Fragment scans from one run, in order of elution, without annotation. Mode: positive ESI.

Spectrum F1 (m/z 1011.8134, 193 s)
309.2095 ... 4,
383.2448 ... 2,
635.4893 ... 3,
653.5010 ... 3,
667.5164 ... 100,
685.5264 ... 4,
727.5377 ... 14,
951.7828 ... 2,
1011.8090 ... 93

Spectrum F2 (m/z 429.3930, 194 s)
59.0622 ... 5,
177.0504 ... 8,
226.2437 ... 10,
309.2386 ... 34,
309.2610 ... 34,
327.2627 ... 23,
369.1867 ... 25,
369.2018 ... 31,
383.3319 ... 100,
387.2115 ... 13,
394.3703 ... 51

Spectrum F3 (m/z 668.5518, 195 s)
219.1781 ... 48,
291.2360 ... 13,
292.1591 ... 13,
309.2072 ... 93,
310.2114 ... 62,
323.2230 ... 94,
324.1425 ... 7,
324.2278 ... 79,
327.2212 ... 33,
328.2216 ... 7,
328.2403 ... 27,
341.2351 ... 29,
341.2516 ... 10,
342.2437 ... 74,
359.2614 ... 11,
383.2324 ... 7,
384.2388 ... 7,
384.2609 ... 7,
430.9954 ... 8,
595.2465 ... 5,
608.4257 ... 18,
608.4777 ... 55,
608.5092 ... 100,
626.4913 ... 14,
626.5133 ... 53,
627.1044 ... 9,
666.2850 ... 10

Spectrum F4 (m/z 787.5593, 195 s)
309.2096 ... 19,
327.2209 ... 4,
383.2431 ... 7,
383.2557 ... 3,
401.2581 ... 6,
443.2650 ... 82,
443.3582 ... 2,
461.2659 ... 2,
475.3008 ... 4,
607.4902 ... 3,
635.4923 ... 5,
653.5007 ... 7,
667.5228 ... 25,
668.5159 ... 2,
685.5249 ... 4,
727.5377 ... 45,
787.5632 ... 100

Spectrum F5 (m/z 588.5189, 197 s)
69.0723 ... 3,
71.0902 ... 4,
97.1027 ... 4,
123.1170 ... 3,
133.1082 ... 3,
137.1411 ... 3,
139.1118 ... 7,
147.1164 ... 3,
153.1311 ... 3,
155.1048 ... 3,
165.1266 ... 3,
175.1548 ... 3,
179.1366 ... 9,
197.1548 ... 4,
199.1594 ... 3,
227.1391 ... 3,
245.2291 ... 18,
245.2515 ... 3,
253.2525 ... 3,
263.2378 ... 41,
279.2333 ... 6,
281.2486 ... 100,
289.2664 ... 3,
299.2581 ... 41,
303.3007 ... 4,
451.4170 ... 10,
507.4154 ... 6,
507.4821 ... 3,
528.3275 ... 4,
535.4835 ... 3,
553.4891 ... 22,
571.3913 ... 28,
571.4301 ... 19,
571.4905 ... 76,
571.5234 ... 9,
588.5140 ... 67

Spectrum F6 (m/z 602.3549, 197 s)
166.0210 ... 2,
219.1770 ... 5,
221.1847 ... 1,
256.9697 ... 1,
322.2734 ... 1,
384.1858 ... 3,
481.1997 ... 1,
482.2120 ... 11,
500.2339 ... 4,
542.2175 ... 1,
602.3561 ... 100

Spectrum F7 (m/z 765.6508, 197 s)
309.2058 ... 8,
327.2257 ... 2,
367.2795 ... 29,
401.2524 ... 2,
402.2624 ... 3,
407.1686 ... 4,
421.1689 ... 4,
421.2257 ... 5,
421.2715 ... 4,
421.3311 ... 19,
421.3655 ... 100,
448.2248 ... 3,
481.2225 ... 4,
481.2398 ... 5,
618.3043 ... 2,
653.4929 ... 4,
667.4944 ... 3,
667.5187 ... 4,
667.5400 ... 6,
669.5103 ... 3,
678.4686 ... 9,
705.4001 ... 2,
705.4631 ... 43,
727.5286 ... 11,
727.5602 ... 3,
729.5280 ... 3,
765.6539 ... 11

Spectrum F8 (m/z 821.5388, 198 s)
219.1773 ... 6,
294.1115 ... 11,
368.1849 ... 6,
400.1512 ... 7,
441.2043 ... 5,
456.2131 ... 11,
477.1788 ... 12,
506.1956 ... 30,
512.2768 ... 3,
562.2618 ... 31,
586.3495 ... 12,
586.3796 ... 2,
618.3211 ... 82,
674.3805 ... 26,
730.4399 ... 13,
748.4446 ... 3,
748.4558 ... 2,
761.4485 ... 3,
785.5580 ... 2,
804.5103 ... 70,
821.5427 ... 100

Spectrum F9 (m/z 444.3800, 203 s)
59.0618 ... 48,
133.0835 ... 8,
164.0712 ... 2,
172.9469 ... 6,
175.9160 ... 5,
235.9807 ... 4,
277.9500 ... 2,
297.9784 ... 7,
299.1526 ... 5,
309.2161 ... 7,
310.2129 ... 25,
324.2246 ... 40,
341.2364 ... 12,
363.3635 ... 10,
381.3680 ... 3,
384.2378 ... 21,
427.2965 ... 11,
444.3795 ... 100

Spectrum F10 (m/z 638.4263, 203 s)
59.0619 ... 10,
165.0323 ... 13,
166.0285 ... 3,
239.0791 ... 3,
241.0605 ... 9,
279.2292 ... 3,
298.1295 ... 6,
353.1886 ... 34,
354.1944 ... 45,
393.0890 ... 5,
525.2212 ... 7,
526.2114 ... 9,
581.2817 ... 20,
582.2793 ... 100,
596.2040 ... 15,
603.0895 ... 3,
638.4297 ... 75

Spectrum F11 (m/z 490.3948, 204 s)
59.0646 ... 11,
100.1119 ... 13,
113.0586 ... 2,
166.0478 ... 26,
223.1373 ... 3,
237.1562 ... 15,
237.1731 ... 4,
371.2383 ... 10,
430.3230 ... 10,
432.3462 ... 66,
448.3375 ... 12,
455.3136 ... 4,
490.3923 ... 100

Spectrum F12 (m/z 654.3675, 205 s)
353.1859 ... 7,
525.2155 ... 3,
581.2759 ... 16,
637.3392 ... 100,
654.3660 ... 13

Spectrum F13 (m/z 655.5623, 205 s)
353.1863 ... 3,
354.1887 ... 3,
582.2799 ... 13,
595.4022 ... 3,
638.3428 ... 100,
655.5580 ... 2

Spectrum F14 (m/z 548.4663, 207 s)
119.0861 ... 45,
133.0655 ... 12,
147.1189 ... 2,
235.1352 ... 5,
235.1611 ... 3,
251.2036 ... 8,
263.1324 ... 20,
279.2312 ... 14,
295.2431 ... 4,
307.1134 ... 12,
397.1880 ... 2,
397.2076 ... 4,
513.4268 ... 2,
531.2748 ... 100,
531.4391 ... 26,
533.0745 ... 3

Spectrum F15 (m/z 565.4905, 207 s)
88.1140 ... 17,
149.0670 ... 3,
460.3844 ... 52,
478.3875 ... 100,
501.3506 ... 22,
509.2054 ... 27,
548.4153 ... 6,
565.4931 ... 51

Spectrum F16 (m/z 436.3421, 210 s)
57.0711 ... 4,
149.0221 ... 45,
167.0375 ... 32,
261.1428 ... 8,
279.1642 ... 29,
391.2828 ... 100,
401.2387 ... 30,
419.3203 ... 26,
436.3466 ... 97

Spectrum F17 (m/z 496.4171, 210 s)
59.0661 ... 4,
89.0625 ... 1,
95.0861 ... 5,
104.1043 ... 4,
133.0833 ... 10,
133.0924 ... 8,
151.0718 ... 2,
167.0653 ... 5,
184.0739 ... 40,
197.0797 ... 6,
283.1768 ... 61,
383.3207 ... 5,
383.3401 ... 10,
400.3318 ... 8,
401.3476 ... 19,
414.2823 ... 8,
419.3434 ... 5,
419.3665 ... 11,
433.3983 ... 5,
443.3519 ... 8,
443.3875 ... 8,
461.3596 ... 31,
461.4037 ... 9,
478.3206 ... 3,
479.3428 ... 9,
479.3845 ... 3,
479.4072 ... 27,
496.4226 ... 100

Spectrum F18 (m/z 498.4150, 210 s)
151.0748 ... 2,
177.0889 ... 15,
179.0698 ... 4,
263.1952 ... 5,
291.2220 ... 3,
337.2490 ... 3,
361.2817 ... 4,
372.9838 ... 5,
399.3666 ... 4,
403.3499 ... 11,
417.3661 ... 4,
427.3548 ... 17,
427.3960 ... 4,
445.3716 ... 41,
463.3778 ... 100

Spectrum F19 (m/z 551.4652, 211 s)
120.0956 ... 5,
333.1955 ... 100,
439.1288 ... 25,
447.3548 ... 15,
491.3458 ... 26,
497.4249 ... 16,
515.4509 ... 11,
515.4749 ... 5,
533.4683 ... 43,
534.2926 ... 5,
534.4630 ... 49,
549.7004 ... 11

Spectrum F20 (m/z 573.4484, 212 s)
119.0840 ... 1,
161.1414 ... 3,
187.1549 ... 1,
195.1025 ... 1,
295.2216 ... 12,
301.2125 ... 9,
369.3185 ... 2,
383.3219 ... 2,
387.3306 ... 1,
555.4382 ... 8,
556.4457 ... 6,
573.4454 ... 100

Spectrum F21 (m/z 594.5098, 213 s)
95.0860 ... 3,
163.1524 ... 2,
179.1460 ... 3,
209.1560 ... 2,
223.1719 ... 4,
263.2354 ... 4,
265.2195 ... 3,
277.2153 ... 3,
279.2305 ... 36,
283.2418 ... 4,
293.2500 ... 3,
297.2442 ... 9,
389.3679 ... 3,
391.3536 ... 2,
405.3705 ... 11,
411.3286 ... 3,
417.3225 ... 4,
431.3628 ... 2,
435.3400 ... 2,
477.3845 ... 7,
513.4645 ... 6,
523.4482 ... 13,
541.4583 ... 26,
559.4753 ... 100,
577.4805 ... 71

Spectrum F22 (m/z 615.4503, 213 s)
89.0619 ... 2,
225.0787 ... 2,
319.2252 ... 9,
337.2035 ... 1,
499.2212 ... 1,
555.2481 ... 15,
598.5144 ... 2,
615.4454 ... 100

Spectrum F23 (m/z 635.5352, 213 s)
59.0608 ... 8,
59.0690 ... 8,
245.1710 ... 3,
355.2146 ... 15,
373.2227 ... 13,
544.2702 ... 21,
555.2814 ... 5,
635.5321 ... 100

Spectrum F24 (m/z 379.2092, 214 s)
113.1327 ... 8,
149.0253 ... 61,
154.9331 ... 10,
172.9432 ... 20,
196.9523 ... 5,
210.9399 ... 6,
214.9520 ... 100,
214.9734 ... 14,
232.9660 ... 34,
249.0673 ... 9,
256.9643 ... 9,
256.9716 ... 20,
258.9615 ... 78,
274.9751 ... 11,
275.0081 ... 34,
276.9691 ... 6,
361.3579 ... 6

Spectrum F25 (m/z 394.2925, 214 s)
57.0717 ... 13,
71.0876 ... 16,
89.0601 ... 4,
114.1344 ... 5,
123.0337 ... 4,
149.0240 ... 52,
150.0280 ... 62,
151.0294 ... 88,
152.0305 ... 25,
152.0507 ... 2,
168.0334 ... 9,
169.0386 ... 18,
170.0436 ... 7,
195.1169 ... 20,
195.1266 ... 5,
229.9261 ... 3,
229.9355 ... 9,
282.1712 ... 3,
377.2470 ... 7,
377.2656 ... 10,
377.3126 ... 14,
377.3308 ... 21,
377.3402 ... 16,
394.2906 ... 100

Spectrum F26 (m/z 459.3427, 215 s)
69.0453 ... 26,
208.9553 ... 19,
276.9420 ... 7,
292.9983 ... 8,
325.2352 ... 26,
338.9680 ... 100,
343.2316 ... 68,
347.1097 ... 33,
371.1725 ... 34,
399.0427 ... 26,
399.2034 ... 9,
442.3269 ... 15

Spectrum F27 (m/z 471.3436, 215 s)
366.9996 ... 8,
397.2179 ... 13,
411.1045 ... 9,
413.2687 ... 100,
454.4036 ... 14,
471.3389 ... 64,
471.3494 ... 30

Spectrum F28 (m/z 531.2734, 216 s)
91.0536 ... 2,
117.0674 ... 2,
119.0866 ... 62,
119.9304 ... 1,
133.0649 ... 15,
135.0786 ... 2,
151.0780 ... 3,
177.0845 ... 2,
235.1439 ... 1,
235.1606 ... 1,
243.1014 ... 5,
261.1135 ... 3,
263.1286 ... 11,
279.1283 ... 3,
307.1194 ... 8,
397.2013 ... 5,
411.1922 ... 6,
417.3549 ... 4,
531.2772 ... 100

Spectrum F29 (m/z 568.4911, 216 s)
81.0694 ... 4,
95.0858 ... 6,
109.1035 ... 4,
131.0847 ... 2,
137.1331 ... 2,
145.1010 ... 2,
151.1449 ... 2,
181.1209 ... 2,
209.1517 ... 3,
237.1837 ... 3,
237.2120 ... 3,
243.2185 ... 4,
255.2328 ... 2,
261.2139 ... 2,
265.2200 ... 4,
279.2312 ... 45,
401.3473 ... 6,
413.3339 ... 3,
415.3445 ... 5,
415.3625 ... 2,
427.3532 ... 2,
431.3781 ... 2,
433.3619 ... 2,
473.4331 ... 15,
479.4374 ... 4,
487.4578 ... 15,
497.4390 ... 43,
506.2471 ... 12,
508.3489 ... 4,
515.4481 ... 54,
533.4531 ... 100,
550.3774 ... 5,
551.4642 ... 44

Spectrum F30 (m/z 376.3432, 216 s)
57.0706 ... 4,
71.0877 ... 5,
83.0850 ... 4,
85.1011 ... 3,
95.0871 ... 7,
97.1032 ... 2,
109.1008 ... 3,
123.1182 ... 3,
151.1063 ... 2,
255.9585 ... 3,
256.9642 ... 3,
256.9828 ... 2,
267.2722 ... 23,
285.2810 ... 4,
291.1985 ... 3,
295.2277 ... 2,
316.3212 ... 9,
341.3073 ... 100,
359.3135 ... 67,
376.3402 ... 11

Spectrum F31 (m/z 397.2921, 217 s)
57.0690 ... 5,
72.0907 ... 9,
88.1117 ... 23,
98.9771 ... 7,
101.0575 ... 7,
119.0888 ... 23,
149.0234 ... 35,
150.0263 ... 31,
155.0290 ... 12,
155.0410 ... 11,
173.0437 ... 43,
216.9459 ... 18,
234.9579 ... 3,
256.9638 ... 50,
285.1706 ... 30,
302.2319 ... 16,
323.2272 ... 34,
341.2265 ... 41,
380.2144 ... 24,
380.2367 ... 4,
397.2948 ... 100

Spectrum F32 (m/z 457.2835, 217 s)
155.0332 ... 11,
285.1650 ... 6,
323.2218 ... 100,
341.2358 ... 38,
397.2718 ... 7,
397.2930 ... 17,
415.3128 ... 17,
457.2823 ... 88

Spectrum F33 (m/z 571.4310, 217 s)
221.1360 ... 7,
321.2426 ... 34,
413.2708 ... 48,
483.2476 ... 10,
536.4597 ... 22,
562.9260 ... 100

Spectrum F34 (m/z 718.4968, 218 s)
149.0237 ... 4,
184.0723 ... 30,
261.1421 ... 2,
391.2729 ... 5,
391.2950 ... 3,
612.1878 ... 3,
701.4214 ... 3,
718.4940 ... 100

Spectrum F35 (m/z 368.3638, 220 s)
59.0623 ... 100,
101.0618 ... 3,
133.0657 ... 6,
149.0229 ... 39,
221.0809 ... 6,
308.3059 ... 7,
333.1700 ... 7,
333.2027 ... 29,
333.2306 ... 5,
333.2770 ... 5,
351.2324 ... 7,
351.2946 ... 10,
351.3237 ... 5,
368.3675 ... 35

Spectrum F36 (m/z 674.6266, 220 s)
316.3181 ... 16,
364.3168 ... 4,
365.3234 ... 100,
391.2762 ... 3,
601.2288 ... 3,
639.4730 ... 3,
657.2900 ... 19,
674.6281 ... 28

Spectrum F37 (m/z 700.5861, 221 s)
113.1324 ... 4,
149.0227 ... 38,
167.0314 ... 11,
261.1485 ... 8,
279.1594 ... 17,
310.3065 ... 3,
342.2274 ... 3,
391.1635 ... 4,
391.2837 ... 100,
521.3734 ... 4,
594.2150 ... 2,
659.2677 ... 2,
659.2913 ... 19,
665.4758 ... 5,
677.3061 ... 6,
682.4615 ... 2,
683.3382 ... 5

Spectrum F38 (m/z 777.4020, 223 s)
163.1119 ... 10,
219.1734 ... 4,
381.2964 ... 3,
486.1470 ... 9,
542.2087 ... 12,
592.1865 ... 9,
648.2441 ... 11,
648.2948 ... 3,
704.3120 ... 100,
760.3726 ... 91,
777.3938 ... 39

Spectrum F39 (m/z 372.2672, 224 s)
91.0576 ... 7,
106.0917 ... 4,
119.0876 ... 39,
220.1261 ... 25,
235.1491 ... 99,
311.2909 ... 3,
311.2975 ... 6,
337.1791 ... 3,
355.1121 ... 40,
355.1848 ... 14,
356.0791 ... 5,
372.2661 ... 100

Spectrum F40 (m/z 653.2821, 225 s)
147.1196 ... 1,
273.0299 ... 1,
311.0867 ... 1,
329.0965 ... 4,
352.9943 ... 3,
409.0534 ... 4,
409.0727 ... 1,
485.1003 ... 2,
533.1758 ... 1,
541.1569 ... 17,
541.1924 ... 1,
541.2145 ... 1,
597.2212 ... 29,
653.2783 ... 100

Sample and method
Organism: Homo sapiens
Sample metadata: clinical group: metabolic syndrome; material: plasma; time: visit 1
Project: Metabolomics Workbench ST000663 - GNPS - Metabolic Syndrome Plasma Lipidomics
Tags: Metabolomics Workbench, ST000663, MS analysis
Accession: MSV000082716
